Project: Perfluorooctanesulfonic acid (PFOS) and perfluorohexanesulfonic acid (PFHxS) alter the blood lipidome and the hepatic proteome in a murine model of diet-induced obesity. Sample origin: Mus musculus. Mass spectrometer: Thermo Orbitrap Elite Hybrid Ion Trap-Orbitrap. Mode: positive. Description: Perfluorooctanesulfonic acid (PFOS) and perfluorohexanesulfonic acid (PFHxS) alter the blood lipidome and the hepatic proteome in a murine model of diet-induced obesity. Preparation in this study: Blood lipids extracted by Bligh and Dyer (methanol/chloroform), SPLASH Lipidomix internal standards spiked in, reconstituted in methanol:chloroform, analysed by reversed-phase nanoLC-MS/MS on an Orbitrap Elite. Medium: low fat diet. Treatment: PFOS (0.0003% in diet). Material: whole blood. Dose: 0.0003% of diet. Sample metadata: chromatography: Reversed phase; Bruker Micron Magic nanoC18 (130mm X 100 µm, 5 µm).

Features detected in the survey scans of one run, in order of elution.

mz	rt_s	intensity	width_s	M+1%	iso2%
655.800	1557	1.2e3	24	-	-
747.900	1562	2.0e3	24	-	-
553.338	1562	1.6e3	15	-	-
767.404	1562	1.1e3	70	-	-
670.886	1562	1.1e3	22	-	-
711.904	1562	9.8e2	17	-	-
472.263	1566	5.2e3	20	72	-
468.959	1566	2.5e3	43	-	-
739.387	1566	2.1e3	62	-	-
756.414	1566	1.6e3	60	-	-
758.891	1566	1.2e3	88	-	-
688.386	1568	2.9e4	17	64	-
699.377	1568	1.8e4	17	63	-
451.933	1568	1.6e4	20	68	-
457.608	1568	9.4e3	20	64	-
464.936	1568	6.3e3	20	60	-
463.284	1568	4.3e3	20	64	-
471.909	1568	3.0e3	17	62	-
524.827	1568	2.6e3	13	-	-
473.915	1570	8.4e3	38	81	-
459.260	1570	7.2e3	20	90	-
428.891	1570	6.9e3	9	-	-
452.870	1570	3.6e3	29	-	-
466.588	1570	3.6e3	23	89	-
696.369	1570	3.1e3	20	71	-
686.326	1570	2.1e3	29	50	-
559.315	1570	1.4e3	13	-	-
470.611	1572	5.5e3	22	68	-
688.804	1572	1.8e3	32	-	-
694.840	1572	1.3e3	19	-	-
459.280	1572	1.1e3	80	-	-
653.336	1572	1.0e3	31	-	-
414.061	1572	1.0e3	12	-	-
501.614	1575	4.5e3	15	-	-
717.875	1575	2.4e3	80	-	-
708.308	1575	2.3e3	23	43	-
498.310	1575	2.3e3	18	-	-
705.830	1575	2.1e3	42	59	-
677.813	1575	2.1e3	28	50	-
558.325	1575	1.9e3	10	48	-
501.260	1575	1.8e3	19	-	-
697.317	1575	1.8e3	39	80	-
669.300	1575	1.7e3	46	85	-
747.869	1575	1.6e3	18	-	-
761.400	1575	1.5e3	82	-	-
710.785	1575	1.3e3	14	-	-
422.582	1575	1.3e3	18	-	-
503.306	1575	1.1e3	74	-	-
653.143	1575	1.0e3	18	-	-
499.962	1577	4.8e3	33	-	-
454.867	1577	2.7e3	33	-	-
566.838	1577	2.0e3	16	-	-
522.570	1577	2.0e3	52	102	-
508.229	1577	1.6e3	26	-	-
478.544	1577	1.5e3	16	-	-
769.913	1577	1.1e3	48	-	-
580.307	1577	1.1e3	18	-	-
609.309	1577	9.8e2	25	-	-
662.796	1577	9.4e2	14	-	-
718.913	1580	2.1e4	18	62	-
466.608	1580	1.8e4	18	63	-
479.611	1580	8.1e3	18	67	-
485.287	1580	5.9e3	20	69	-
477.959	1580	5.3e3	20	77	-
479.257	1580	1.3e3	14	-	-
536.281	1580	1.2e3	33	-	-
457.588	1580	1.1e3	24	-	-
716.435	1583	1.9e4	18	65	-
710.399	1583	1.6e4	18	63	-
472.284	1583	1.2e4	16	64	-
488.590	1583	1.0e4	18	81	-
721.390	1583	9.8e3	18	71	-
473.936	1583	7.5e3	18	87	-
481.263	1583	7.2e3	30	59	-
486.939	1583	5.3e3	18	96	-
483.635	1583	2.9e3	21	91	-
486.585	1583	2.6e3	16	75	-
588.671	1583	1.3e3	42	108	-
761.902	1583	9.5e2	27	-	-
538.327	1585	3.6e3	12	-	-
546.841	1585	3.5e3	12	52	-
555.354	1585	2.5e3	10	57	-
581.327	1585	1.9e3	14	59	-
537.580	1585	1.7e3	39	-	-
509.631	1585	1.7e3	42	-	-
549.318	1585	1.3e3	8	-	-
557.831	1586	2.9e3	10	-	-
718.380	1586	1.7e3	54	-	-
739.889	1586	1.6e3	80	-	-
560.309	1586	1.3e3	7	-	-
469.329	1586	1.0e3	24	-	-
510.614	1588	1.8e3	41	-	-
523.114	1588	1.7e3	50	-	-
603.347	1588	1.4e3	23	-	-
748.402	1588	1.4e3	69	-	-
389.194	1588	9.5e2	13	-	-
517.941	1590	5.2e3	22	71	-
719.330	1590	2.1e3	21	-	-
765.416	1590	1.9e3	37	-	-
684.307	1590	1.6e3	21	61	-
